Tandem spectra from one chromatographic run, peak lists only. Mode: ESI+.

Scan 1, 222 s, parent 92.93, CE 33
strong (>30%): 93.02
weak (<5%): 60.00

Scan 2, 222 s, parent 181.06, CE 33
strong (>30%): 134.04 132.98
medium (5-30%): 134.99 162.96 162.10 132.08

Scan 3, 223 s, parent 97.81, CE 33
strong (>30%): 97.84
weak (<5%): 68.80 55.00

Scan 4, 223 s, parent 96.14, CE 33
strong (>30%): 95.89 94.89

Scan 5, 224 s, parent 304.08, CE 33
strong (>30%): 200.11 286.95
medium (5-30%): 218.06 286.18 198.98 172.09
weak (<5%): 285.36

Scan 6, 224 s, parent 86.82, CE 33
strong (>30%): 86.84
weak (<5%): 68.89 58.94 70.05 57.94

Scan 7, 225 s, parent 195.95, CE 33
strong (>30%): 163.80
medium (5-30%): 162.86 178.05
weak (<5%): 177.12

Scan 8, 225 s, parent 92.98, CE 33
strong (>30%): 92.85
weak (<5%): 60.93 73.95

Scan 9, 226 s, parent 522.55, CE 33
strong (>30%): 329.24 504.35
medium (5-30%): 505.47 330.27 503.42 192.04 328.46 331.32 227.17
weak (<5%): 193.04 458.34

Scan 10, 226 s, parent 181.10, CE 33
strong (>30%): 133.94 132.88
medium (5-30%): 134.98 162.93
weak (<5%): 132.01 162.07

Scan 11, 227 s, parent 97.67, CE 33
strong (>30%): 97.91
weak (<5%): 68.82

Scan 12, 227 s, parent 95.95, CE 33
strong (>30%): 95.85
weak (<5%): 66.89

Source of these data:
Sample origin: Nicotiana tabacum
Strain: White Burley
Method: LC-MS positive ion mode, Thermo LTQ
Material: leaf
Title: M-CMV infected Nicotiana tabacum
